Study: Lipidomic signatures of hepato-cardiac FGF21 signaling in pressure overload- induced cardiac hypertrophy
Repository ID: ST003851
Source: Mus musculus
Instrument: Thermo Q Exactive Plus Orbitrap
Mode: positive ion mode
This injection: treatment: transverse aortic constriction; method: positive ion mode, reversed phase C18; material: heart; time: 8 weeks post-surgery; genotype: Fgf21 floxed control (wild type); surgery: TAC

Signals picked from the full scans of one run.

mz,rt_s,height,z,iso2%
236.2121,579,4.1e5,-,-
208.1527,582,4.9e5,-,-
268.2383,582,4.6e5,-,-
222.1678,586,8.2e5,-,-
245.1762,586,4.5e5,-,-
782.5707,588,9.9e5,-,-
285.1809,588,4.6e5,-,-
302.2227,590,5.8e5,-,-
187.1232,590,5.0e5,-,-
223.1555,590,4.9e5,-,-
661.4939,590,4.7e5,-,-
252.1788,590,4.5e5,-,-
239.1584,590,4.5e5,-,-
331.2493,590,4.5e5,-,-
396.3323,592,5.0e5,-,-
307.2016,594,4.6e5,-,-
778.5550,596,5.8e5,-,-
218.1543,598,5.2e5,-,-
262.1550,598,4.5e5,-,-
284.1969,598,4.1e5,-,-
152.1436,599,5.5e5,-,-
321.2762,599,5.1e5,-,-
265.1659,599,5.0e5,-,-
162.0915,601,5.8e5,-,-
252.1820,601,5.3e5,-,-
178.0865,601,4.8e5,-,-
186.1279,607,4.4e5,-,-
162.1119,611,6.3e5,-,-
617.4674,611,4.6e5,-,-
253.2104,615,5.8e5,-,-
728.5602,615,5.6e5,-,-
282.2176,615,5.4e5,-,-
800.5581,615,4.9e5,-,-
340.3939,615,4.8e5,-,-
268.2383,615,4.8e5,-,-
183.1574,615,4.5e5,-,-
319.2607,615,4.5e5,-,-
749.5466,615,4.5e5,-,-
202.1804,615,4.4e5,-,-
254.1499,615,4.3e5,-,-
283.2380,615,4.1e5,-,-
291.2067,616,5.3e5,-,-
262.2027,616,4.8e5,-,-
222.1678,618,7.5e5,-,-
152.1265,620,4.9e5,-,-
243.1857,620,4.8e5,-,-
163.0868,620,4.7e5,-,-
772.6228,622,7.8e5,-,-
193.0974,624,3.9e5,-,-
573.4411,626,4.6e5,-,-
233.1287,626,4.5e5,-,-
178.1076,626,4.5e5,-,-
202.1189,626,4.1e5,-,-
321.2761,628,5.4e5,-,-
279.1816,628,4.6e5,-,-
268.2383,630,5.1e5,-,-
171.1130,630,4.9e5,-,-
224.1869,630,4.5e5,-,-
280.2212,630,4.2e5,-,-
241.1660,632,4.7e5,-,-
256.1909,633,5.5e5,-,-
843.6600,635,7.0e5,-,-
331.2493,635,3.9e5,-,-
213.1680,637,5.2e5,-,-
187.1232,641,5.1e5,-,-
221.2014,643,4.5e5,-,-
826.5729,645,4.6e5,-,-
275.1867,648,5.4e5,-,-
228.1498,648,4.7e5,-,-
236.2122,648,4.4e5,-,-
245.1942,650,5.2e5,-,-
307.2016,650,5.1e5,-,-
283.2381,650,4.9e5,-,-
252.1788,650,4.0e5,-,-
285.1809,654,5.1e5,-,-
157.0974,656,4.8e5,-,-
223.1555,658,5.0e5,-,-
262.1551,658,4.4e5,-,-
304.2021,659,4.3e5,-,-
254.1500,659,4.0e5,-,-
285.3345,661,5.5e5,-,-
281.2223,661,5.2e5,-,-
180.1578,661,5.1e5,-,-
610.5416,663,9.8e5,-,-
730.5760,665,6.7e5,-,-
154.1422,665,6.4e5,-,-
661.4937,665,4.9e5,-,-
230.1864,665,4.8e5,-,-
864.6492,667,6.6e5,-,-
178.0865,667,4.6e5,-,-
543.3837,667,4.2e5,-,-
242.2056,669,7.3e5,-,-
279.1816,669,4.7e5,-,-
228.1345,669,4.3e5,-,-
236.1868,671,8.5e5,-,-
236.1397,671,4.0e5,-,-
261.2425,672,5.5e5,-,-
236.2121,672,5.0e5,-,-
224.1870,672,4.7e5,-,-
265.1660,672,4.3e5,-,-
188.1647,672,4.0e5,-,-
239.1583,674,4.8e5,-,-
163.0868,676,4.9e5,-,-
198.1967,676,4.6e5,-,-
321.2537,676,4.0e5,-,-
265.2101,678,5.3e5,-,-
243.1858,678,5.1e5,-,-
295.2605,678,4.3e5,-,-
152.0709,678,4.2e5,-,-
636.5573,680,8.0e5,-,-
152.1265,680,5.0e5,-,-
761.6546,682,9.2e5,-,-
308.1969,682,4.1e5,-,-
197.1844,684,4.1e5,-,-
768.5527,685,7.5e5,-,-
183.1574,685,4.7e5,-,-
840.6495,685,4.0e5,-,-
861.6707,687,8.5e5,-,-
171.1130,691,5.3e5,-,-
233.1287,691,3.9e5,-,-
209.2014,693,4.1e5,-,-
396.3323,695,5.3e5,-,-
543.3836,695,4.2e5,-,-
283.2380,699,5.0e5,-,-
193.1612,699,4.3e5,-,-
162.1123,700,7.4e5,-,-
185.2014,700,6.2e5,-,-
321.2537,700,4.8e5,-,-
293.1972,700,4.7e5,-,-
256.1656,700,4.2e5,-,-
187.1079,700,4.1e5,-,-
319.2606,700,4.1e5,-,-
617.4676,700,3.9e5,-,-
573.4410,702,4.4e5,-,-
831.6964,708,6.1e5,-,-
184.0737,708,5.1e5,-,-
795.6364,710,5.5e5,-,-
230.1864,710,4.8e5,-,-
244.2020,712,7.1e5,-,-
880.6217,714,4.2e5,-,-
157.1700,716,6.3e5,-,-
152.1265,717,4.5e5,-,-
543.3834,719,4.6e5,-,-
238.1994,721,3.7e5,-,-
170.1371,723,4.8e5,-,-
202.1804,723,4.3e5,-,-
224.1869,725,4.9e5,-,-
236.2122,725,4.7e5,-,-
280.2383,725,4.1e5,-,-
151.1120,727,4.1e5,-,-
186.1279,728,5.4e5,-,-
268.2382,730,5.1e5,-,-
181.1449,730,4.6e5,-,-
245.1762,730,4.2e5,-,-
193.0974,730,4.0e5,-,-
180.1578,730,3.7e5,-,-
228.1497,732,4.5e5,-,-
321.2537,732,4.1e5,-,-
830.6071,734,9.9e5,1,-
253.2217,734,6.0e5,-,-
223.1555,734,5.7e5,-,-
308.1968,734,4.6e5,-,-
319.2606,734,4.1e5,-,-
239.1583,736,4.6e5,-,-
262.2027,736,4.2e5,-,-
236.1949,736,4.1e5,-,-
705.5198,738,4.1e5,-,-
216.1708,738,3.9e5,-,-
231.1606,740,4.4e5,-,-
340.3939,741,4.3e5,-,-
264.2150,743,3.9e5,-,-
193.1612,745,4.1e5,-,-
543.3835,747,5.2e5,-,-
181.1449,747,5.0e5,-,-
162.1028,747,4.6e5,-,-
280.2383,749,3.9e5,-,-
224.1870,751,5.3e5,-,-
211.1555,753,4.2e5,-,-
272.2122,753,4.0e5,-,-
202.1189,754,5.1e5,-,-
245.1761,754,3.7e5,-,-
284.1969,756,4.4e5,-,-
254.1499,758,4.5e5,-,-
178.1076,760,5.5e5,-,-
255.1815,762,6.3e5,-,-
259.1654,762,4.5e5,-,-
230.1864,762,4.4e5,-,-
686.5726,766,7.2e5,-,-
197.2015,767,6.5e5,-,-
262.2027,767,5.0e5,-,-
159.1130,767,4.5e5,-,-
704.5595,767,4.3e5,-,-
170.1290,769,4.6e5,-,-
209.2014,769,4.6e5,-,-
241.1659,769,4.2e5,-,-
293.2447,773,5.5e5,-,-
243.1857,773,4.9e5,-,-
224.1869,775,4.1e5,-,-
180.1578,777,4.1e5,-,-
310.2238,777,3.9e5,-,-
